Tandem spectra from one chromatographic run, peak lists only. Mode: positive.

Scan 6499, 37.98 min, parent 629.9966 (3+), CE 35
797.2256/1.000
854.2542/0.692
825.8381/0.351
719.2072/0.162
845.1646/0.102
618.2267/0.085
590.7213/0.084
610.2663/0.074
788.2625/0.071
562.0977/0.069
747.6844/0.064
1887.7091/0.053
640.2266/0.049
296.0735/0.048
668.5668/0.043
439.8043/0.043
544.9633/0.041
609.1716/0.040
563.6016/0.039
572.9161/0.039
569.8181/0.037
1010.5327/0.028
611.1462/0.027
440.4727/0.027
816.7737/0.023
614.8846/0.022
182.0527/0.018
617.4704/0.017

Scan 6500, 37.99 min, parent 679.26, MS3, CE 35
649.4969/1.000
483.8708/0.253
613.7656/0.213
658.6069/0.169
606.8315/0.128
289.7215/0.125
574.7018/0.110
528.3648/0.087
409.3781/0.082
667.4824/0.075
393.0515/0.068
642.4378/0.066
584.6328/0.064
524.4322/0.064
519.7519/0.062
608.0708/0.060
575.7210/0.056
612.6493/0.044
219.3455/0.039
491.1427/0.038
652.3165/0.037
339.2779/0.034
276.7663/0.033
583.8297/0.032
631.9254/0.025
529.3098/0.022
569.4546/0.021
495.2632/0.021

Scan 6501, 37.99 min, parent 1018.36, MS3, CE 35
920.1615/1.000
980.5944/0.263
720.4736/0.172
495.8589/0.144
911.7692/0.118
830.5367/0.109
1000.9908/0.103
875.6897/0.090
525.7079/0.090
435.2170/0.085
909.5537/0.082
721.5002/0.072
427.7151/0.061
953.0334/0.054
811.9044/0.054
559.4634/0.053
853.5757/0.051
621.0643/0.046
478.5328/0.046
524.3488/0.046
704.7518/0.045
874.2537/0.043
921.8967/0.036
916.7070/0.031
550.1666/0.031
973.5159/0.030
785.9364/0.025
846.6528/0.020

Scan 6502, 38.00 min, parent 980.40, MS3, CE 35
327.1138/1.000
938.6487/0.794

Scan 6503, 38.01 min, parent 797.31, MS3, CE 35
783.0317/1.000
783.7543/0.826
747.4958/0.224
748.1306/0.155
774.4186/0.054
775.2549/0.047
766.6404/0.033
719.3762/0.021
739.8163/0.019
757.5554/0.016
697.4526/0.016
646.5115/0.014
725.7913/0.014
761.8412/0.014
780.1887/0.012
640.1453/0.012
710.3708/0.011
561.8986/0.010

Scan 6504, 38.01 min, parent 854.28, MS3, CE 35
840.6136/1.000
839.9235/0.505
831.8338/0.254
823.4166/0.204
783.2613/0.142
841.2811/0.105
739.0195/0.098
825.5508/0.087
832.7059/0.082
824.7391/0.081
804.9241/0.076
750.2087/0.063
837.0558/0.054
679.4626/0.051
705.4158/0.050
845.2568/0.050
747.5323/0.049
833.3120/0.043
541.0054/0.038
819.0585/0.031
548.2472/0.031
814.4826/0.029
771.8956/0.027
728.6205/0.027
515.9323/0.026
811.1030/0.025
818.2605/0.023
729.7451/0.022

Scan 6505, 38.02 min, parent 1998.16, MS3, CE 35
1986.6018/1.000
1995.5471/0.860
1958.7751/0.840
1952.4641/0.826
1954.5718/0.454
1846.7966/0.443
1892.5515/0.292
1968.7751/0.254
1917.4758/0.230
1864.5420/0.215
1938.0830/0.186
1901.6475/0.184
1966.0354/0.171
1933.5007/0.147
1963.9758/0.131
1821.5786/0.130
1973.4407/0.130
1855.6824/0.113
1990.8096/0.102
1937.0332/0.095
1882.5293/0.086
1993.5396/0.085
1873.9434/0.053
1930.6624/0.053
1939.8401/0.053
1784.6250/0.047
1803.4490/0.047
1991.8003/0.039

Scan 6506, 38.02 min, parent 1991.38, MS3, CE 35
1964.7900/1.000
1925.7903/0.157
1942.6177/0.151
1946.0139/0.130
1982.8977/0.071
1966.3401/0.035
1810.2271/0.032
1848.3684/0.023
1961.8594/0.022
1909.2334/0.017
1882.9958/0.017
1933.0774/0.017
1916.1340/0.013
1937.2141/0.011
1973.4924/0.010

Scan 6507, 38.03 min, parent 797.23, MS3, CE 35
783.0067/1.000
783.6525/0.392
747.7414/0.229
788.2580/0.028
775.1539/0.020
761.2399/0.016
291.6142/0.014
779.6140/0.014
590.3302/0.013
774.2239/0.012
613.5654/0.010

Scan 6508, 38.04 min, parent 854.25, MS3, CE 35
840.3417/1.000
845.4364/0.171
831.9515/0.144
832.7242/0.079
836.5801/0.078
783.1976/0.077
762.5324/0.075
805.0422/0.066
796.0627/0.054
747.4699/0.048
750.1456/0.047
817.5298/0.046
630.9317/0.034
753.1251/0.034
826.1629/0.032
827.9854/0.030
810.8911/0.029
582.0241/0.029
680.8786/0.029
755.2540/0.028
475.0021/0.027
571.0539/0.027
737.7060/0.026
796.9467/0.025
640.5204/0.025
654.9658/0.024
309.3797/0.021
320.2947/0.020

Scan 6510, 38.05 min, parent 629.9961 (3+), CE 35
797.2845/1.000
854.8056/0.378
825.8543/0.354
854.0264/0.316
798.1514/0.155
618.6187/0.106
617.6210/0.093
747.8220/0.082
718.9526/0.078
610.2905/0.069
573.2586/0.066
609.4561/0.065
719.7532/0.062
569.9702/0.057
561.9286/0.054
439.9965/0.051
590.8126/0.049
296.1757/0.047
787.9426/0.046
640.3972/0.043
845.8696/0.039
845.0665/0.037
614.8668/0.037
788.6540/0.033
616.1222/0.033
612.1768/0.033
563.9807/0.033
603.8243/0.033

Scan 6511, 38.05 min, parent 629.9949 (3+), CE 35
797.2034/1.000
854.2220/0.667
825.7297/0.333
719.1202/0.194
572.7528/0.175
618.2461/0.097
610.0084/0.093
747.6678/0.080
611.5125/0.079
617.2852/0.078
601.3737/0.069
1872.3738/0.068
845.1246/0.068
569.6059/0.054
590.6628/0.054
296.1063/0.048
561.9561/0.047
788.2145/0.045
614.8256/0.040
858.8126/0.040
439.8844/0.035
566.7135/0.034
858.0178/0.032
640.4599/0.032
639.8359/0.031
668.5853/0.031
603.7501/0.028
570.2697/0.028

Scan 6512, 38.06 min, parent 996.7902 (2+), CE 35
1990.2321/1.000
1990.9481/0.370
1970.8917/0.116
1980.7009/0.108
1125.1914/0.091
1143.2444/0.078
1129.8502/0.075
1956.2423/0.075
1976.4700/0.073
978.1757/0.065
1879.3092/0.064
1354.8335/0.062
1922.2180/0.052
1312.0067/0.051
1140.3629/0.050
1306.3088/0.050
1122.0730/0.049
1950.7352/0.047
1130.8887/0.046
981.0220/0.044
1964.7629/0.043
1134.4404/0.042
1121.3014/0.042
942.9893/0.041
1146.3579/0.041
1141.5374/0.041
976.2952/0.041
1767.0924/0.041

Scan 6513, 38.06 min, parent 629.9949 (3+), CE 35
797.2643/1.000
854.3621/0.587
825.7543/0.285
798.2324/0.190
855.1922/0.137
719.1926/0.130
826.6294/0.086
564.1085/0.083
609.7374/0.073
845.2498/0.072
573.1924/0.064
618.2502/0.060
610.5084/0.060
747.5654/0.059
748.1771/0.054
561.8892/0.053
296.0436/0.051
590.5627/0.049
618.8580/0.047
570.1400/0.044
614.8524/0.040
640.2125/0.039
544.8315/0.037
562.6122/0.034
668.3109/0.034
602.0071/0.032
789.0198/0.030
611.6296/0.029

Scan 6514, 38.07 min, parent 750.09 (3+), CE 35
1961.5231/1.000
1998.6771/0.765
1970.3295/0.544
1955.0712/0.494
1988.9545/0.284
1985.3636/0.249
508.0236/0.220
1990.6635/0.184
990.7171/0.153
1981.5441/0.150
731.4050/0.082
679.0096/0.072
720.2321/0.063
1114.4824/0.062
1113.8064/0.058
721.3906/0.057
1967.4352/0.051
776.4827/0.051
933.6165/0.045
596.5466/0.044
708.5845/0.042
664.3166/0.042
991.9311/0.041
1008.7231/0.040
877.4839/0.039
768.5175/0.038
851.6517/0.037
1936.7916/0.037

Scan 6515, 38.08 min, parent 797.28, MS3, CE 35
783.2299/1.000
747.4412/0.181
784.1085/0.123
748.0663/0.055
748.6806/0.040
726.2379/0.027
766.8602/0.019
761.0865/0.016
779.5930/0.014
725.5236/0.010
789.3389/0.010

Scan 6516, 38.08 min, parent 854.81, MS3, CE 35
840.5163/1.000
839.9156/0.952
845.1827/0.328
805.2446/0.280
841.2134/0.256
683.2321/0.243
832.7559/0.237
765.7230/0.212
631.2583/0.185
804.5062/0.181
846.1611/0.181
823.4072/0.156
836.5002/0.152
640.3203/0.108
392.0438/0.102
560.0270/0.072
539.9565/0.066
705.5213/0.062
598.2450/0.059
744.1650/0.056
787.7847/0.056
780.5298/0.054
779.6326/0.039
824.6043/0.037
801.5848/0.037
825.6349/0.037
775.1425/0.033
789.6033/0.029

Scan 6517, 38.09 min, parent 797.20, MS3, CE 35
783.1996/1.000
747.6187/0.130
774.7862/0.034
788.4473/0.031
598.5757/0.014
661.3785/0.011

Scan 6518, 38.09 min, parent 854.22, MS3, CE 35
840.1418/1.000
832.0606/0.269
845.4631/0.100
804.4467/0.091
823.7907/0.046
836.7750/0.041
831.2469/0.036
697.5292/0.032
597.9254/0.026
782.9996/0.026
808.9072/0.024
771.6020/0.024
727.5596/0.024
783.6871/0.020
652.4784/0.020
767.4395/0.019
828.1700/0.019
785.6109/0.019
660.0183/0.017
809.7568/0.016
654.5306/0.015
819.7613/0.015
796.6251/0.014
818.9151/0.014
737.5198/0.014
795.9351/0.013
553.5990/0.012
761.2334/0.012

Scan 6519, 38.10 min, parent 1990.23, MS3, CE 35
1943.4470/1.000
1881.0979/0.714
1901.3240/0.586
1981.4937/0.569
1904.8252/0.425
1934.0205/0.365
1983.0984/0.257
1912.6350/0.239
1930.0872/0.216
1849.4990/0.124
1962.8936/0.124
1850.9126/0.103
1894.5374/0.096
1937.0305/0.081
1927.2869/0.076
1886.4045/0.047
1950.7214/0.045
1932.1921/0.039
1852.0354/0.039
1979.4622/0.038
1952.7979/0.037
1987.8806/0.034
1973.5608/0.033
1842.4351/0.031
1845.9355/0.031
1783.8650/0.028
1987.1260/0.021
1884.5999/0.020

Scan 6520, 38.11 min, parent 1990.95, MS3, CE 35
1967.9421/1.000
1979.9529/0.503
1977.0620/0.447
1963.4390/0.406
1980.9084/0.343
1982.1023/0.264
1988.5012/0.238
1969.0786/0.164
1958.1707/0.137
1975.0398/0.131
1927.4148/0.087
1919.8240/0.082
1930.6414/0.068
1982.8145/0.062
1920.7859/0.060
1983.9861/0.049
1924.7229/0.026
1959.6897/0.024
1970.6775/0.023
1951.2756/0.020
1948.9219/0.018
1784.2310/0.015
1840.1931/0.015
1883.1663/0.014
1952.6636/0.013
1913.9597/0.013
701.6176/0.011
1985.8870/0.010

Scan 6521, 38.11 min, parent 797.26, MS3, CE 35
783.2431/1.000
747.6061/0.090
784.2279/0.079
748.5409/0.035
775.2248/0.029
774.4183/0.020
733.8730/0.018
789.2608/0.014
739.1187/0.012
582.3255/0.010

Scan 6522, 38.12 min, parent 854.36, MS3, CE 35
840.2731/1.000
845.7895/0.112
833.1667/0.106
804.5529/0.088
836.5042/0.088
797.1025/0.077
832.2176/0.076
831.3305/0.053
818.4355/0.049
841.3132/0.047
783.1698/0.047
817.6343/0.046
790.9729/0.039
670.8329/0.036
844.9882/0.034
748.1624/0.032
812.1965/0.028
825.7900/0.026
646.0267/0.024
783.7838/0.024
694.9020/0.023
753.3995/0.022
424.5640/0.021
731.3665/0.020
805.9576/0.020
802.0030/0.019
663.0638/0.018
745.0526/0.018

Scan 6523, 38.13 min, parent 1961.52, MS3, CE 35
1906.1526/1.000
1881.3826/0.464
1935.8430/0.431
1953.1711/0.365
1752.1760/0.335
1859.5366/0.315
1954.8167/0.286
1853.2319/0.284
1811.1641/0.232
1820.4233/0.225
1937.9055/0.187
1895.5798/0.167
1803.2156/0.133
1959.8960/0.129
1953.8738/0.127
1951.9978/0.123
1857.0071/0.121
1938.7844/0.101
1930.1931/0.091
1884.4695/0.086
1866.1851/0.079
1903.0803/0.073
1924.1807/0.071
1126.7432/0.065
1829.8059/0.058
1947.2922/0.055
1775.6414/0.052
1942.2390/0.036

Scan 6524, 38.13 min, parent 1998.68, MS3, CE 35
1971.9436/1.000
1991.3420/0.937
1923.5000/0.663
1965.8516/0.660
1955.0464/0.464
1979.1150/0.382
1947.4893/0.367
1958.6306/0.302
1986.7124/0.269
1883.6501/0.258
1865.9075/0.204
1904.0271/0.184
1994.9700/0.180
1974.5505/0.116
1933.6460/0.100
1969.6069/0.089
1877.1550/0.086
1992.6184/0.068
1989.6501/0.068
1894.3396/0.062
1863.6438/0.059
1996.2021/0.058
1943.1921/0.052
1848.9541/0.051
1882.7795/0.047
1911.2063/0.046
1953.8362/0.043
1957.2107/0.041

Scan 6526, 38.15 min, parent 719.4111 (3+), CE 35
537.5925/1.000
1958.9069/0.913
1073.5444/0.906
1848.3114/0.672
1083.6801/0.510
1965.9910/0.472
528.5770/0.420
1944.5018/0.420
956.1271/0.417
707.7097/0.392
1948.2902/0.365
1074.5889/0.338
606.4954/0.318
925.7203/0.318
693.6030/0.315
1973.7919/0.307
1989.9666/0.304
686.3771/0.290
705.4953/0.281
847.5434/0.275
703.1837/0.261
701.5242/0.259
698.3119/0.240
594.2126/0.235
644.6679/0.232
767.7477/0.227
708.6863/0.227
895.6850/0.218

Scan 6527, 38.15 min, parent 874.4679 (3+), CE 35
836.2498/1.000
1253.8190/0.650
1993.0184/0.485
1954.5680/0.412
1920.3450/0.237
1945.5602/0.152
1017.6451/0.150
1204.3485/0.144
825.9400/0.139
745.5223/0.111
856.4172/0.108
803.0975/0.104
1971.8221/0.098
1035.9982/0.096
1975.3811/0.082
1031.8828/0.072
830.6956/0.068
1986.9730/0.062
1963.2738/0.058
963.1548/0.051
678.9684/0.050
551.3914/0.049
859.6073/0.045
978.6744/0.044
827.0433/0.043
818.5998/0.042
985.1026/0.039
1956.3068/0.039

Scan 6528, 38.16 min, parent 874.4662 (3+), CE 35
836.4339/1.000
1254.3019/0.603
1253.6929/0.444
1977.6647/0.273
745.6437/0.192
803.1830/0.169
1204.1237/0.121
551.4664/0.093
1840.9983/0.074
1035.8950/0.073
1017.5482/0.071
835.7875/0.071
1036.5015/0.068
863.2080/0.064
837.6324/0.063
1998.9333/0.057
845.1717/0.055
978.7103/0.055
1923.4485/0.052
679.0345/0.051
1204.9153/0.048
854.7469/0.046
1032.7996/0.045
838.6191/0.045
825.5390/0.044
809.5317/0.044
963.3765/0.042
1992.4376/0.041

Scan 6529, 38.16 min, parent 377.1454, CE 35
243.1548/1.000
359.2000/0.201
244.0780/0.017
341.1953/0.017
334.2440/0.016
360.2019/0.015

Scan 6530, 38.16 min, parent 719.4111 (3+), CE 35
1995.8850/1.000
1073.6199/0.391
821.2498/0.251
1965.7424/0.242
537.3443/0.229
955.7366/0.198
1074.7788/0.189
956.6494/0.180
1083.6504/0.177
1985.3427/0.174
707.5776/0.167
925.1702/0.163
528.5969/0.158
538.0431/0.151
542.3818/0.119
656.8704/0.117
1951.7557/0.113
1004.3518/0.104
847.5268/0.103
885.2566/0.100
976.3808/0.100
509.6705/0.094
1991.1321/0.094
776.1985/0.093
606.3553/0.090
868.6757/0.089
702.3715/0.089
701.6008/0.086

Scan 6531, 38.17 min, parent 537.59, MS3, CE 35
471.7661/1.000
529.1902/0.726
445.6835/0.585
440.4192/0.569
469.4849/0.406
372.6553/0.395
510.8560/0.323
434.3147/0.300
488.7193/0.274
435.2210/0.247
412.8714/0.208
199.1476/0.169

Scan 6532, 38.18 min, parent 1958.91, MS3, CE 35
1943.4177/1.000
1953.9822/0.505
1860.9470/0.225
1830.6567/0.191
1955.7981/0.179
1910.3123/0.150
1881.3186/0.140
1957.1697/0.044
1935.2571/0.033
1902.6980/0.029
1859.3955/0.029
1885.7180/0.026
1923.2190/0.024
1856.4658/0.021
1923.9214/0.020
1956.4143/0.019
1953.1272/0.015
1872.1375/0.014
1667.3904/0.014
1911.4980/0.014
1946.7766/0.013
1894.8577/0.012
1931.5256/0.011
860.9205/0.010

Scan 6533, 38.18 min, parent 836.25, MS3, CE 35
745.3446/1.000
803.5604/0.882
455.3792/0.766
750.8316/0.628
797.3113/0.621
679.1743/0.553
746.0723/0.395
551.3343/0.393
623.7363/0.364
509.2822/0.359
622.1910/0.284
754.7554/0.284
431.1337/0.261
483.1862/0.260
526.9413/0.256
258.2487/0.245
777.5419/0.224
792.4384/0.207
736.7570/0.173
466.1307/0.170
570.1146/0.164
467.2378/0.162
339.3931/0.134
671.5511/0.115
582.2787/0.073
501.3928/0.068
465.1740/0.055
356.4224/0.043

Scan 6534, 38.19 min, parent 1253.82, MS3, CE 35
1236.9269/1.000
1236.0870/0.958
1076.6565/0.597
1231.8392/0.462
1132.4863/0.361
1182.4343/0.295
1223.3552/0.288
1193.7600/0.270
1180.7893/0.258
1231.0579/0.252
936.6918/0.245
838.6724/0.208
922.5826/0.195
1001.8107/0.189
1198.7322/0.186
919.6014/0.183
1141.0435/0.180
1051.4799/0.177
966.0574/0.172
1147.0732/0.159
1084.2769/0.158
577.0793/0.149
1144.7277/0.135
681.5679/0.127
549.9349/0.118
908.2292/0.110
1195.4504/0.109
1155.5602/0.109

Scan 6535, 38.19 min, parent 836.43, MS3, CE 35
745.5351/1.000
551.4976/0.673
622.1924/0.320
509.2902/0.238
803.1780/0.237
679.2433/0.215
727.4667/0.195
821.3546/0.186
664.3752/0.166
629.9291/0.147
777.6337/0.138
771.3246/0.116
670.8185/0.109
582.4724/0.107
688.0162/0.103
552.5632/0.102
467.4510/0.099
736.7016/0.097
554.5597/0.087
825.6503/0.083
747.3862/0.079
483.3744/0.078
662.9924/0.077
623.4954/0.075
824.9349/0.074
410.2048/0.072
607.4805/0.070
728.6089/0.068

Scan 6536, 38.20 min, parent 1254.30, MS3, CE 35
1236.6539/1.000
1155.8955/0.993
1204.0823/0.527
1084.2600/0.474
1205.8241/0.421
1240.2889/0.338
1197.3146/0.300
1146.7675/0.288
1147.6591/0.282
1204.7704/0.280
1230.7533/0.235
1227.7183/0.233
960.7792/0.232
1183.1266/0.230
908.1017/0.214
1097.4950/0.210
978.5111/0.201
1228.9497/0.198
1237.2771/0.187
806.5235/0.178
1020.5486/0.176
1180.5366/0.172
1231.5284/0.164
1084.9736/0.154
1132.6143/0.151
1195.8575/0.148
1124.3158/0.144
421.8386/0.141

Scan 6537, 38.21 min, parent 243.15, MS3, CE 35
200.0733/1.000
172.0777/0.916
198.1168/0.550
225.9419/0.502
216.0762/0.037
190.0907/0.012
218.0322/0.010

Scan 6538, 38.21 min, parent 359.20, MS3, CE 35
316.2555/1.000
243.1745/0.836
341.2495/0.270
280.0990/0.241
281.0801/0.204
172.0286/0.163
297.2005/0.130
288.2811/0.122
315.5808/0.102
238.1240/0.082
211.8375/0.068
311.1524/0.067
323.4063/0.045
244.1523/0.042
256.4602/0.039
199.2764/0.032
223.8481/0.030
298.3472/0.030
226.0847/0.028
286.8099/0.026
252.0078/0.026
228.3006/0.020
216.1155/0.019
209.0899/0.018

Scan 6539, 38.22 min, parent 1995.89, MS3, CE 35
1985.7395/1.000
1965.7197/0.392
1942.2078/0.262
1972.1233/0.161
1961.3757/0.139
1978.4216/0.113
1781.4502/0.103
1969.9966/0.102
1905.2878/0.089
1947.7766/0.078
1924.3660/0.074
1955.8521/0.073
1976.7109/0.053
1973.4192/0.052
1993.7842/0.048
1990.5608/0.047
1908.8220/0.042
1934.8672/0.039
1894.4094/0.036
1970.8940/0.032
1995.8601/0.029
1906.0457/0.029
1946.2473/0.028
1983.7327/0.028
1847.5320/0.027
1953.3706/0.025
1925.3513/0.024
1914.4192/0.023

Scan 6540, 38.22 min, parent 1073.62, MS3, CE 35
653.5557/1.000
1055.6744/0.935
748.3093/0.861
867.4928/0.850
766.3159/0.568
748.9857/0.390
924.6915/0.346
754.3591/0.285
638.3414/0.229
717.4883/0.217
942.5781/0.209
636.0507/0.186
606.1807/0.166
793.4775/0.162
829.2521/0.120
340.0027/0.112
906.3938/0.088
776.1587/0.084
868.1056/0.062
565.4425/0.060
713.8444/0.057
682.6991/0.056

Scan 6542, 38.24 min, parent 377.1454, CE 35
243.0703/1.000
359.2749/0.207
334.2730/0.020
244.1114/0.012
200.1644/0.011

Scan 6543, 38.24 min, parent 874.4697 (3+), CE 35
836.3532/1.000
1998.9054/0.955
1253.8130/0.699
1952.9456/0.311
1896.5593/0.265
1993.2795/0.230
1204.2595/0.190
1997.0690/0.169
825.8241/0.164
1950.7810/0.122
1865.7981/0.121
1031.7202/0.096
1908.3600/0.079
802.8672/0.068
1953.9369/0.066
860.9258/0.064
861.6079/0.063
839.5476/0.060
856.4461/0.060
1937.8129/0.055
1941.4763/0.054
1036.0249/0.053
838.3899/0.052
963.3696/0.052
859.8276/0.049
745.4446/0.048
1990.1531/0.044
837.3670/0.042

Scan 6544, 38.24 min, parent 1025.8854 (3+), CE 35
1998.9436/1.000
1953.5950/0.412
1959.9324/0.312
1970.5876/0.277
1908.0583/0.272
1996.4534/0.169
1967.1672/0.158
1994.4089/0.134
1966.4271/0.132
1957.1454/0.083
1253.7917/0.083
1401.2783/0.079
1954.3000/0.075
1891.7218/0.073
1872.0667/0.047
1254.4703/0.036
963.3519/0.035
1946.5090/0.033
1982.4821/0.031
570.4863/0.030
1865.3107/0.030
1927.7034/0.025
1908.7272/0.024
1974.6550/0.024
1151.4763/0.022
1351.9164/0.021
1395.6382/0.020
1141.0493/0.020

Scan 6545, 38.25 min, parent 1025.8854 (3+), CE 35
1253.9001/1.000
1401.8341/0.393
1980.7063/0.225
570.4061/0.204
1465.4545/0.202
1017.6140/0.190
1351.7323/0.175
963.2617/0.164
1263.4050/0.155
1401.1643/0.146
1911.9606/0.142
1970.7819/0.134
1931.8878/0.133
551.4192/0.124
1352.3710/0.110
1974.6912/0.101
889.6271/0.082
1489.7526/0.080
1993.4373/0.080
1955.2631/0.067
1985.8049/0.065
899.1274/0.061
1151.6208/0.060
1719.7244/0.058
1981.4934/0.057
1012.9653/0.056
1925.6453/0.055
989.3346/0.054

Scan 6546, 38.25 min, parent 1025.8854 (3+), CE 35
1960.6375/1.000
1998.6707/0.697
1983.8009/0.654
1986.4285/0.398
1925.9493/0.337
1007.4766/0.317
1948.7942/0.289
1957.5802/0.238
1004.8397/0.185
1254.0408/0.184
1989.9994/0.177
1010.3739/0.174
971.9617/0.146
1009.2676/0.138
978.2203/0.126
1012.1533/0.123
969.4058/0.121
1195.4430/0.121
948.3600/0.117
1002.7687/0.114
1275.6147/0.113
1861.1615/0.111
1907.7200/0.103
1286.6393/0.102
1868.2147/0.099
1924.3308/0.098
1963.3395/0.097
1955.9846/0.094

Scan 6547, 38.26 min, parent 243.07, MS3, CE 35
199.9834/1.000
172.0998/0.829
198.1288/0.550
225.9423/0.402
216.0759/0.108
197.5211/0.027
190.1908/0.020
218.3284/0.012

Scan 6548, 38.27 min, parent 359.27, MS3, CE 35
316.1601/1.000
243.1377/0.597
341.2493/0.555
197.1342/0.117
281.0713/0.091
297.2771/0.084
211.9574/0.077
241.9454/0.063
113.7354/0.061
311.3528/0.056
280.3213/0.050
272.2622/0.049
189.9909/0.034
171.8987/0.032
170.9410/0.027
214.2543/0.025
243.8203/0.022
323.2372/0.021
237.7499/0.019
317.2189/0.019
288.3693/0.017
199.2017/0.015
255.2210/0.014

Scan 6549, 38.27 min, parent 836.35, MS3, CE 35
745.4264/1.000
770.5228/0.729
678.9579/0.536
509.3943/0.461
621.9731/0.395
575.8621/0.329
736.7842/0.314
551.3003/0.287
687.5904/0.232
696.0342/0.225
635.0721/0.188
756.5716/0.183
702.7454/0.152
663.5253/0.147
582.4317/0.117
483.5256/0.105
666.3548/0.094
677.6806/0.084
451.9822/0.074
336.3204/0.073
698.5499/0.068
569.5553/0.068

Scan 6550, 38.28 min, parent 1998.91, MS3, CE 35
1955.1538/1.000
1986.5098/0.233
1992.7095/0.179
1919.0933/0.128
1971.6677/0.125
1931.3645/0.079
1969.7307/0.078
1933.3699/0.074
1942.4246/0.059
1860.5891/0.053
1985.8936/0.052
1995.8298/0.048
1976.4331/0.044
1972.3098/0.032
1962.2427/0.032
1974.1282/0.031
1951.4424/0.031
1915.4797/0.024
1990.7332/0.022
1783.0808/0.021
1965.6941/0.018
1978.3655/0.016
1988.1912/0.016
1991.6655/0.016
1896.7668/0.016
1967.4849/0.015
1920.1345/0.015
1968.1780/0.015

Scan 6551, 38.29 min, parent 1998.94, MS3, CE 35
1954.8625/1.000
1989.4751/0.579
1996.1116/0.418
1950.2673/0.158
1851.1829/0.149
1986.1370/0.121
1897.2681/0.100
1959.4131/0.086
1991.9548/0.082
1952.6892/0.078
1947.4187/0.074
1852.8362/0.072
1938.6240/0.062
1979.1870/0.061
1876.3120/0.059
1971.0247/0.055
1984.8318/0.055
1923.9773/0.048
1958.0288/0.044
1937.9546/0.038
1941.1270/0.036
1902.6091/0.036
1972.1399/0.032
1917.5872/0.030
1975.7429/0.030
1888.7290/0.021
1965.2019/0.020
1830.7834/0.019

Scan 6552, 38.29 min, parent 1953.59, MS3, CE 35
1914.1912/1.000
1937.7002/0.484
1902.7876/0.330
1946.4358/0.252
1925.2866/0.233
1935.8086/0.208
1773.0486/0.107
1814.5828/0.099
1926.9387/0.081
1928.4009/0.075
1929.3391/0.057
1904.8203/0.050
1894.3552/0.050
1800.4817/0.049
1909.8713/0.045
1857.4954/0.042
1940.9177/0.040
1929.9536/0.039
1883.6379/0.029
1779.2307/0.024
1846.9382/0.024
1901.8130/0.023
1827.7229/0.023
1843.2646/0.022
1895.9160/0.022
1881.3799/0.022
926.5076/0.022
1922.3682/0.021

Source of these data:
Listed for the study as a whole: food metagenome, blank sample
Instrument: LTQ-FT (Thermo Fisher Scientific)
Sample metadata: organism: food metagenome; food: Bread
Title: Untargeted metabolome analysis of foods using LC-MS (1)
